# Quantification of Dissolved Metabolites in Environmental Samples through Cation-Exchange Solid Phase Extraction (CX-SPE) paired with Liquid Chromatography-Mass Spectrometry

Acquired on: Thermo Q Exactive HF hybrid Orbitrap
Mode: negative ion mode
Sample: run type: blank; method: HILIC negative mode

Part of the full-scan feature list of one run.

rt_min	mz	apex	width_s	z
0.60	141.066	3.9e4	7	-
0.60	164.065	3.8e4	11	-
0.61	151.039	3.6e4	8	-
0.63	224.013	1.4e5	200	-
0.63	227.196	4.3e4	7	-
0.64	265.157	5.8e4	95	-
0.64	243.088	3.5e4	13	-
0.66	196.025	6.0e4	32	-
0.66	261.114	3.4e4	8	-
0.70	61.116	1.5e5	13	-
0.70	127.075	4.0e4	31	-
0.72	61.017	2.3e5	10	-
0.72	178.054	3.7e4	17	-
0.72	171.831	3.5e4	4	-
0.75	250.145	3.8e4	9	-
0.78	61.001	1.5e5	9	-
0.78	137.046	5.7e4	7	-
0.78	139.062	4.4e4	10	-
0.80	200.173	6.2e4	33	-
0.81	96.969	4.0e4	25	-
0.81	393.010	3.7e4	227	-
0.83	141.000	1.9e5	27	-
0.83	146.035	1.6e5	13	-
0.83	167.053	1.2e5	7	-
0.83	123.901	8.5e4	24	-
0.83	160.070	5.4e4	11	-
0.83	158.035	5.3e4	11	-
0.83	190.062	5.0e4	8	-
0.83	197.083	4.9e4	7	-
0.83	93.019	4.8e4	26	-
0.83	170.027	4.0e4	14	-
0.83	234.100	3.6e4	10	-
0.83	103.039	3.5e4	10	-
0.85	227.182	6.6e4	6	-
0.85	200.057	6.3e4	36	-
0.86	199.062	6.7e4	11	-
0.86	172.051	6.0e4	11	-
0.86	226.074	4.5e4	8	-
0.86	213.015	3.7e4	12	-
0.86	74.961	3.5e4	16	-
0.88	187.073	7.6e4	40	-
0.88	339.905	4.4e4	50	-
0.90	61.010	4.6e4	17	-
0.90	114.055	3.6e4	33	-
0.91	121.040	2.6e5	12	-
0.91	149.046	2.6e5	8	-
0.91	162.078	2.5e5	12	-
0.91	187.062	2.4e5	12	-
0.91	108.019	2.4e5	6	-
0.91	202.073	2.3e5	9	-
0.91	134.071	2.3e5	16	-
0.91	119.060	2.3e5	8	-
0.91	200.094	2.3e5	9	-
0.91	97.040	2.2e5	12	-
0.91	225.089	2.2e5	4	-
0.91	210.078	2.0e5	4	-
0.91	185.083	2.0e5	10	-
0.91	160.051	1.9e5	12	-
0.91	174.078	1.9e5	9	-
0.91	184.062	1.7e5	12	-
0.91	135.056	1.6e5	12	-
0.91	201.078	1.6e5	12	-
0.91	188.094	1.6e5	4	-
0.91	158.046	1.5e5	10	-
0.91	204.089	1.5e5	10	-
0.91	164.082	1.5e5	11	-
0.91	160.062	1.4e5	6	-
0.91	228.089	1.4e5	13	-
0.91	191.094	1.4e5	10	-
0.91	165.077	1.4e5	12	-
0.91	104.024	1.3e5	8	-
0.91	211.074	1.0e5	24	-
0.91	224.093	1.0e5	11	-
0.91	176.082	1.0e5	12	-
0.91	191.057	9.8e4	11	-
0.91	94.040	9.6e4	10	-
0.91	230.105	9.6e4	21	-
0.91	135.030	9.5e4	22	-
0.91	122.071	9.3e4	12	-
0.91	146.046	9.1e4	18	-
0.91	255.100	8.9e4	24	-
0.91	112.039	8.5e4	12	-
0.91	147.031	8.1e4	25	-
0.91	150.030	7.9e4	20	-
0.91	140.046	7.9e4	12	-
0.91	176.057	7.7e4	13	-
0.91	179.057	7.5e4	37	-
0.91	241.085	7.4e4	11	-
0.91	151.051	7.3e4	25	-
0.91	176.094	7.3e4	10	-
0.91	252.100	7.2e4	14	-
0.91	94.004	7.2e4	5	-
0.91	119.035	6.9e4	14	-
0.91	251.105	6.1e4	28	-
0.91	229.084	5.9e4	28	-
0.91	126.030	5.8e4	11	-
0.91	178.073	5.5e4	6	-
0.91	269.116	5.1e4	20	-
0.91	179.093	5.1e4	46	-
0.91	192.089	5.0e4	10	-
0.91	215.068	4.8e4	10	-
0.91	154.061	4.8e4	23	-
0.91	164.065	4.6e4	10	-
0.91	149.035	4.6e4	11	-
0.91	257.940	4.2e4	11	-
0.91	170.072	4.2e4	16	-
0.91	152.082	3.8e4	10	-
0.93	61.017	1.9e5	13	-
0.93	61.027	7.7e4	33	-
0.93	167.836	4.9e4	33	-
0.94	112.051	4.1e4	27	-
0.96	61.017	2.7e5	8	-
0.96	212.235	5.9e4	6	-
0.96	61.004	5.4e4	10	-
0.97	80.916	3.7e4	13	-
0.99	212.134	7.9e4	24	-
0.99	211.063	4.3e4	23	-
0.99	215.082	3.6e4	13	-
1.00	198.078	2.7e5	7	-
1.00	146.072	2.6e5	7	-
1.00	173.083	2.5e5	7	-
1.00	162.067	2.5e5	7	-
1.00	189.078	2.3e5	7	-
1.00	89.013	2.1e5	7	-
1.00	135.067	1.9e5	8	-
1.00	148.952	1.8e5	229	-
1.00	210.078	1.8e5	6	-
1.00	202.073	1.7e5	12	-
1.00	133.040	1.6e5	7	-
1.00	161.083	1.5e5	7	-
1.00	161.046	1.5e5	10	-
1.00	201.078	1.5e5	7	-
1.00	183.067	1.5e5	19	-
1.00	190.073	1.5e5	12	-
1.00	156.056	1.5e5	4	-
1.00	119.024	1.4e5	10	-
1.00	135.056	1.4e5	7	-
1.00	115.029	1.3e5	8	-
1.00	142.040	1.2e5	4	-
1.00	158.072	1.2e5	7	-
1.00	61.116	1.2e5	8	-
1.00	174.067	1.1e5	23	-
1.00	169.052	1.1e5	5	-
1.00	155.036	1.1e5	6	-
1.00	204.089	1.0e5	10	-
1.00	203.093	9.7e4	26	-
1.00	227.105	9.4e4	23	-
1.00	95.060	9.3e4	9	-
1.00	117.045	9.1e4	19	-
1.00	178.062	8.6e4	8	-
1.00	193.073	8.5e4	24	-
1.00	239.106	8.4e4	8	-
1.00	191.093	8.3e4	10	-
1.00	149.083	8.1e4	10	-
1.00	199.073	8.0e4	11	-
1.00	201.089	7.8e4	21	-
1.00	237.090	7.7e4	8	-
1.00	240.089	7.6e4	9	-
1.00	218.105	7.0e4	19	-
1.00	184.109	6.8e4	23	-
1.00	242.105	6.7e4	18	-
1.00	223.074	6.1e4	20	-
1.00	199.098	5.5e4	22	-
1.00	159.030	5.4e4	38	-
1.00	328.156	5.0e4	95	-
1.00	108.044	4.9e4	28	-
1.00	266.117	4.8e4	16	-
1.00	131.061	4.3e4	14	-
1.00	183.004	4.0e4	25	-
1.00	198.954	3.9e4	52	-
1.02	151.062	1.0e5	8	-
1.02	243.100	1.0e5	11	-
1.02	110.043	8.0e4	8	-
1.02	420.171	4.9e4	53	-
1.02	232.084	4.7e4	17	-
1.02	258.922	4.5e4	10	-
1.02	206.068	4.4e4	8	-
1.02	189.089	4.1e4	9	-
1.02	260.129	3.8e4	23	-
1.04	167.053	1.1e5	14	-
1.04	139.937	4.5e4	22	-
1.04	135.035	4.2e4	25	-
1.05	212.018	8.0e4	19	-
1.05	96.969	4.8e4	42	-
1.05	82.960	3.5e4	18	-
1.07	69.008	1.2e5	10	-
1.07	76.987	7.3e4	15	-
1.07	76.003	5.8e4	13	-
1.07	215.105	3.8e4	12	-
1.08	61.116	1.5e5	8	-
1.08	326.188	5.0e4	121	-
1.10	227.202	2.4e5	132	-
1.10	257.240	4.8e4	8	-
1.10	220.084	4.0e4	18	-
1.12	123.067	1.7e5	11	-
1.12	205.073	7.6e4	13	-
1.12	222.078	5.2e4	10	-
1.12	178.073	4.7e4	9	-
1.12	61.010	4.5e4	13	-
1.12	164.065	4.2e4	8	-
